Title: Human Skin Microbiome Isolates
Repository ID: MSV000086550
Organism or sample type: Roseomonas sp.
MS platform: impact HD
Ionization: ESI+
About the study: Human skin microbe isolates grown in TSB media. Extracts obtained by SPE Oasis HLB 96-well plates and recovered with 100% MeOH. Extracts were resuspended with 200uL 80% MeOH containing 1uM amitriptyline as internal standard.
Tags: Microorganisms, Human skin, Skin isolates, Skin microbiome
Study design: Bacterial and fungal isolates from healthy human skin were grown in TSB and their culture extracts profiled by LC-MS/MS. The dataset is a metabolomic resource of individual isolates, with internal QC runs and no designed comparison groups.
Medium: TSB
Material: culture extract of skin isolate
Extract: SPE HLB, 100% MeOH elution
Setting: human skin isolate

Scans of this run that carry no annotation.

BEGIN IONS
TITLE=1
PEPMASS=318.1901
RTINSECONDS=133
300.158 3
244.110 3
227.097 3
187.085 3
175.100 3
160.091 6
159.089 100
147.054 3
136.050 14
130.025 6
129.075 19
120.052 6
114.063 16
112.057 4
110.042 6
98.029 3
91.024 3
87.024 4
86.064 8
84.048 9
72.046 14
70.030 6
END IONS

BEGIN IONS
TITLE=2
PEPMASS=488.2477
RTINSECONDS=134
488.245 26
357.206 28
342.175 39
341.173 68
260.147 22
245.114 44
244.113 100
229.082 23
217.115 55
211.126 33
201.087 26
183.129 81
171.054 38
155.058 31
147.052 99
130.024 41
129.076 29
127.059 25
120.053 72
104.023 33
86.064 26
70.030 65
END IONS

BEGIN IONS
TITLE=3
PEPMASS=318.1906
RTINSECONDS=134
300.158 4
244.116 4
227.089 4
210.139 4
187.089 4
181.075 4
175.096 6
159.090 100
136.049 11
132.075 4
130.022 4
129.075 19
120.053 5
119.019 4
114.063 22
112.057 3
110.042 7
91.022 5
86.064 8
84.047 8
72.046 17
70.030 9
END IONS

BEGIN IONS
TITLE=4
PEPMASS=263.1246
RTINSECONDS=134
175.100 3
156.054 5
150.944 3
148.986 7
146.071 5
143.056 3
136.053 3
130.975 5
129.077 2
121.056 6
120.053 100
116.042 12
110.042 12
103.025 13
102.024 2
98.944 5
93.038 3
92.989 3
91.023 3
86.064 7
84.048 10
70.030 12
END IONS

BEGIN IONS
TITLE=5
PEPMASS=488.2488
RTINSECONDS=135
488.249 25
357.203 34
342.176 47
341.172 60
260.146 43
245.115 37
244.113 87
229.083 27
217.116 42
211.126 36
201.086 24
184.131 21
183.128 100
181.076 23
171.055 23
147.052 93
130.024 30
129.076 20
127.059 28
120.053 56
104.023 47
70.030 53
END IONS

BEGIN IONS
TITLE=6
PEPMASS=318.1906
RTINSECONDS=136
197.107 2
187.087 4
181.076 4
175.094 3
160.092 4
159.089 100
156.052 2
136.050 10
130.077 3
129.076 14
125.044 2
120.053 5
115.060 4
114.063 24
110.043 8
91.021 2
87.022 4
86.064 8
84.048 8
84.012 3
72.045 13
70.030 7
END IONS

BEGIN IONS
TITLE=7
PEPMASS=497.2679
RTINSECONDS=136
497.266 10
244.113 10
231.098 11
230.096 93
226.101 19
213.069 16
212.122 15
189.065 22
186.103 12
181.077 10
171.055 22
169.112 11
156.059 10
155.058 100
143.092 10
143.056 17
133.034 13
129.075 36
127.060 66
115.058 18
86.028 15
70.030 39
END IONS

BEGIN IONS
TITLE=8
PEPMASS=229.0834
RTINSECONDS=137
182.079 4
181.076 100
168.059 4
158.074 15
156.056 3
154.043 2
153.078 12
146.035 2
144.054 2
143.047 8
134.996 3
130.039 3
126.047 4
125.044 50
124.992 4
122.996 2
118.038 2
98.029 2
86.028 2
84.048 3
84.011 4
70.030 8
END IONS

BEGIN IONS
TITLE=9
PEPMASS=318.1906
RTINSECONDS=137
187.087 3
181.076 3
160.092 6
159.090 100
156.054 2
153.079 2
136.050 4
132.078 3
130.039 2
129.075 9
120.053 8
115.062 2
114.063 20
112.059 3
110.042 10
87.023 2
86.063 5
86.027 2
84.047 8
84.012 4
72.046 12
70.029 5
END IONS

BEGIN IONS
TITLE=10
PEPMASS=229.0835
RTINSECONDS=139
183.071 3
182.079 7
181.076 100
168.058 6
158.073 12
156.057 3
153.079 13
146.036 2
143.048 7
134.998 3
130.039 3
129.075 2
126.048 2
125.044 48
122.995 2
118.036 2
114.027 2
98.029 2
84.048 3
84.012 3
70.030 6
68.014 2
END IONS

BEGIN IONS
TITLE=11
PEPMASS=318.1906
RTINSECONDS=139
187.092 4
181.079 4
175.096 5
169.083 4
160.092 4
159.089 100
156.055 5
155.058 4
136.050 7
132.076 6
130.975 5
129.075 23
127.060 5
120.053 9
114.063 23
110.042 14
87.022 5
86.063 10
86.028 5
84.048 11
72.047 12
70.031 14
END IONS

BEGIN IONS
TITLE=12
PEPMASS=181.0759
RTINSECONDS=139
181.077 80
153.113 6
153.080 8
153.039 7
130.975 6
125.044 100
116.957 12
111.062 6
109.047 6
98.944 11
98.030 5
70.030 17
END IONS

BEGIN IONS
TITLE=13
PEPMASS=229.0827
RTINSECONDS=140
229.080 2
184.074 5
183.071 50
182.080 6
181.076 100
168.057 4
158.073 15
156.056 2
154.042 2
153.079 10
143.048 9
142.040 3
134.997 3
130.039 5
125.044 59
124.991 3
122.995 2
118.036 2
115.026 5
84.048 2
84.012 4
70.030 6
END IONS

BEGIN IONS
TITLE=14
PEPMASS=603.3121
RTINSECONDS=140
603.312 19
504.240 6
407.187 9
360.184 4
261.109 6
245.116 13
244.114 100
233.112 6
227.087 6
226.102 3
198.110 3
197.109 20
189.068 6
171.054 8
169.111 13
155.058 8
147.052 18
136.049 12
129.076 7
127.058 4
115.058 4
70.030 8
END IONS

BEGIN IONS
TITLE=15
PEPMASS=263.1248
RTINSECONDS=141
226.139 3
209.110 8
208.128 2
197.108 4
191.099 2
181.110 3
169.112 7
165.115 2
155.094 3
148.986 2
132.076 4
129.076 6
125.042 3
121.057 5
120.053 100
116.042 18
110.042 7
103.024 10
91.022 3
86.064 10
84.048 21
70.030 15
END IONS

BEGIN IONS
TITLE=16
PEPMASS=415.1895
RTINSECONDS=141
407.197 23
400.224 32
383.195 12
379.199 12
244.124 23
233.111 26
227.097 41
226.138 11
226.103 14
175.096 14
171.053 14
157.074 13
155.058 17
143.093 24
136.050 100
130.039 12
129.075 31
127.060 17
115.057 21
86.028 14
84.048 14
70.030 24
END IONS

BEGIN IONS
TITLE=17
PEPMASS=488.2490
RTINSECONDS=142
488.248 26
358.207 14
357.204 45
342.174 56
341.171 33
260.146 36
245.115 16
244.114 51
229.083 33
217.116 22
211.125 34
201.087 40
184.132 13
183.128 100
181.076 19
147.052 96
130.024 35
129.076 15
120.053 29
104.023 50
86.064 20
70.030 47
END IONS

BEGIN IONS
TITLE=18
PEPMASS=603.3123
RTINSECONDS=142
603.312 17
504.241 6
408.188 3
407.185 9
360.183 4
261.108 6
245.116 15
244.113 100
233.112 7
227.087 6
198.111 3
197.109 20
189.066 4
171.055 5
169.111 14
155.058 5
147.052 15
136.050 9
129.076 4
127.059 5
115.058 3
70.030 6
END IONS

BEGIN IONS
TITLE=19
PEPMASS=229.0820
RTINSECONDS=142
229.081 4
184.072 9
183.071 100
182.079 4
181.076 62
168.047 4
158.072 5
153.078 5
146.034 2
144.056 2
143.047 2
142.040 5
134.997 2
129.075 2
129.043 2
125.043 27
124.992 2
122.995 2
115.025 10
110.042 2
84.048 3
70.030 4
END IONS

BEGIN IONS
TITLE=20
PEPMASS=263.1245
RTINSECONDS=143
226.142 2
209.109 3
170.048 3
169.111 5
156.051 3
136.050 3
130.974 2
130.039 4
129.075 7
121.056 6
120.053 100
119.020 2
116.042 22
110.042 11
103.024 13
98.947 2
91.022 2
86.064 3
84.048 12
83.025 2
70.031 11
68.014 1
END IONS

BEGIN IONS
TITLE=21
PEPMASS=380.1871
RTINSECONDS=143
376.175 9
375.173 39
316.167 11
315.166 50
273.125 13
272.121 100
255.094 17
244.150 11
227.097 10
213.069 13
200.131 8
183.129 14
183.102 7
167.059 7
147.052 29
136.049 8
130.024 54
129.076 15
127.060 8
86.064 7
84.011 11
70.029 22
END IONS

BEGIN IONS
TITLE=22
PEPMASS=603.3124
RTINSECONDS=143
603.312 18
504.244 5
407.187 9
360.182 5
342.169 3
261.109 7
245.116 15
244.114 100
233.112 7
227.085 6
226.104 3
197.109 19
189.067 4
171.054 5
169.111 14
155.058 4
147.052 18
136.050 10
130.023 4
129.075 5
127.061 4
70.030 8
END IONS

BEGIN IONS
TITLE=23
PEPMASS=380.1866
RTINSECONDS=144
376.176 9
375.172 40
315.167 59
273.124 15
272.122 100
255.094 18
244.150 18
227.096 14
213.069 14
200.132 10
195.056 10
183.128 17
183.104 12
167.059 10
147.052 33
130.023 55
129.076 23
110.042 9
86.064 9
84.048 8
84.012 17
70.030 24
END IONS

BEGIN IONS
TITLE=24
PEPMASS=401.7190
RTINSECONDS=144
299.195 31
281.186 21
261.109 17
245.115 16
244.113 100
233.111 20
227.085 23
183.128 19
181.113 23
155.058 13
147.052 54
143.092 11
136.050 53
130.023 25
129.076 56
127.060 19
120.053 14
115.058 25
86.064 13
86.028 12
84.048 38
70.030 44
END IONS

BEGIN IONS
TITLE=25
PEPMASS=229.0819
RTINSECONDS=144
229.079 4
209.042 2
184.075 9
183.071 100
182.065 3
181.076 23
168.046 3
153.078 3
146.035 2
144.055 2
143.046 1
142.040 6
134.997 2
125.044 13
124.992 1
122.995 2
118.037 2
115.026 6
110.043 2
91.022 2
84.049 3
70.029 2
END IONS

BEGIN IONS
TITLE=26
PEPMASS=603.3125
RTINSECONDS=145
603.313 18
504.242 5
408.188 3
407.185 9
360.183 5
261.108 6
245.116 15
244.113 100
233.112 7
227.086 5
197.109 19
189.066 3
171.054 3
169.111 14
155.058 4
147.052 19
143.057 2
136.050 10
130.023 3
129.075 3
127.060 4
70.030 7
END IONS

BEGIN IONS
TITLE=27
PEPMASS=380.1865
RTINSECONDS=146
375.172 41
315.167 52
273.123 17
272.121 100
255.094 24
244.148 29
227.096 16
217.116 13
213.069 14
195.057 13
183.128 21
167.059 15
155.060 13
147.052 31
130.023 66
129.075 27
127.060 14
115.058 19
110.042 23
86.064 14
84.012 19
70.030 29
END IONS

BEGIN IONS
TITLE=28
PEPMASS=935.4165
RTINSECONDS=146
935.419 36
735.320 7
734.317 19
733.318 50
715.307 11
705.324 7
650.284 7
649.283 15
487.217 23
486.217 100
468.204 7
450.193 15
447.182 7
422.197 9
287.122 28
284.112 34
274.127 13
269.110 28
213.069 11
203.084 27
141.040 8
101.041 7
END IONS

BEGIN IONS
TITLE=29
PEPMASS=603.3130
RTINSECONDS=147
603.313 15
504.241 5
408.188 3
407.186 8
360.182 4
342.170 3
261.109 6
245.117 14
244.114 100
233.112 7
227.085 7
197.109 19
171.055 4
169.111 16
155.058 5
147.052 20
136.050 11
130.023 3
129.076 3
127.060 4
115.058 3
70.030 8
END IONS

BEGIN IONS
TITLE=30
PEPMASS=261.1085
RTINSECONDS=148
215.098 7
187.102 6
175.098 4
170.075 4
170.046 15
160.090 10
136.049 4
130.976 4
130.037 5
129.077 6
121.055 7
120.053 100
116.957 7
116.042 15
110.041 13
103.024 11
98.944 18
91.022 5
86.028 8
84.048 13
70.030 8
68.013 4
END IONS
